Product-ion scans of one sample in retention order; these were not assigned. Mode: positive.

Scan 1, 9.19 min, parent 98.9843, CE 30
98.9843 [100]

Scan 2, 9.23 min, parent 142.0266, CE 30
124.0390 [78]
113.9633 [84]
96.0518 [66]
96.0442 [100]
70.0652 [65]

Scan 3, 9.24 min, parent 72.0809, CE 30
72.0809 [100]
55.0546 [1]

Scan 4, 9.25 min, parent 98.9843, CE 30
99.0556 [1]
98.9843 [100]

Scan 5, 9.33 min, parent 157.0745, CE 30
111.0751 [100]
110.0714 [24]
96.0638 [6]
95.0605 [1]
84.0637 [2]
83.0607 [1]

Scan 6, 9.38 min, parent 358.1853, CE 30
358.1851 [2]
184.0735 [100]
175.1191 [8]
125.0000 [1]
86.0965 [3]

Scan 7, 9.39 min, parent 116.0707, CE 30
116.0707 [27]
70.0653 [100]

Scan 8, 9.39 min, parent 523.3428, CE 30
349.2303 [3]
175.1190 [100]
116.0705 [1]
60.0559 [2]

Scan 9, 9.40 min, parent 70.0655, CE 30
70.0653 [100]
68.0497 [2]

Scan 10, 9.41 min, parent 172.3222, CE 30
143.1228 [100]
137.5953 [96]
88.8235 [89]
61.7560 [85]

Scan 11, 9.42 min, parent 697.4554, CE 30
349.2310 [23]
175.1192 [100]

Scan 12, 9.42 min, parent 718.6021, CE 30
332.5510 [100]
202.1967 [72]
112.7135 [81]
104.1355 [70]
75.3392 [85]
64.3783 [69]
62.3802 [72]
55.5005 [64]
54.4393 [71]

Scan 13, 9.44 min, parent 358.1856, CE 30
358.1854 [2]
184.0735 [100]
175.1191 [7]
125.0001 [1]
86.0965 [3]

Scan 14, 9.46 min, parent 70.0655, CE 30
70.0653 [100]
68.0498 [1]

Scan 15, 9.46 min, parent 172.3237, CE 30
142.1390 [93]
131.5541 [88]
88.2030 [87]
85.5360 [87]
80.9716 [85]
73.3767 [95]
69.2702 [88]
67.1865 [86]
61.7552 [97]
51.1501 [100]

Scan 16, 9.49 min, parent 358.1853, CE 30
358.1856 [2]
184.0735 [100]
175.1191 [7]
125.0000 [1]
86.0965 [3]

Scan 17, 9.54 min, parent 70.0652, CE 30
70.0652 [100]
68.0497 [2]

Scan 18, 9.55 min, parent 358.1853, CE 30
358.1844 [3]
184.0735 [100]
175.1191 [7]
124.9999 [1]
86.0965 [3]

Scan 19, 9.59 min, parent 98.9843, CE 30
98.9843 [100]
71.0605 [1]

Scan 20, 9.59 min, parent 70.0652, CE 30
70.0652 [100]
68.0496 [2]

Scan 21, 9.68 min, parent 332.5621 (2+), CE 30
428.0370 [13]
348.0705 [7]
232.0826 [6]
211.0234 [2]
137.0654 [1]
136.0619 [72]
124.0592 [3]
123.0554 [100]
106.0289 [3]
97.0285 [12]

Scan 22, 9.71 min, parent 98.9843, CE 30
99.0554 [1]
99.0442 [1]
98.9843 [100]

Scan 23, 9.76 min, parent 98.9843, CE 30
99.0553 [1]
99.0443 [1]
98.9843 [100]

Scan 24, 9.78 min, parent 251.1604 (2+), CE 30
456.2686 [7]
251.1621 [100]
234.1336 [10]
233.1498 [19]
216.1234 [27]
215.1391 [21]
198.1125 [19]
89.1074 [4]
72.0809 [58]
70.0653 [12]

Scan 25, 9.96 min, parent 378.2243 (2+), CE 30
378.2242 [100]
369.2189 [8]
334.7081 [9]
325.7027 [3]
314.2044 [4]
313.7029 [26]
270.1873 [6]
203.1025 [4]
102.0551 [3]
70.0653 [21]

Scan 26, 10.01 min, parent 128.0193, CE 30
128.0188 [15]
118.0351 [31]
110.0609 [15]
82.0651 [100]

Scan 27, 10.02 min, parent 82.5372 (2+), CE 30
118.0346 [1]
100.0244 [10]
82.5373 [1]
80.5351 [2]
80.0344 [27]
71.5298 [10]
71.0292 [100]
62.0241 [6]
59.5216 [2]
50.5164 [1]

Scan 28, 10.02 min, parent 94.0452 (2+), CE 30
151.8533 [3]
100.0238 [2]
82.7684 [2]
80.0344 [26]
75.3149 [3]
71.5300 [11]
71.0292 [100]
62.0239 [3]
56.4224 [2]
55.6034 [3]

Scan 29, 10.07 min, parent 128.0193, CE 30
82.0653 [100]
70.5287 [93]
68.7930 [77]

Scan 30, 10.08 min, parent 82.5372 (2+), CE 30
129.8246 [3]
100.0243 [5]
80.0344 [26]
77.2836 [3]
71.5298 [6]
71.0292 [100]
58.7874 [3]
56.0498 [10]
55.0546 [6]
51.3938 [3]

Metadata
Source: Arabidopsis thaliana
Instrument: Thermo Q Exactive HF hybrid Orbitrap
Material: plant tissue
Method: HILIC amide, positive mode
Title: Arabidopsis Nit1 knockout metabolomics
Accession: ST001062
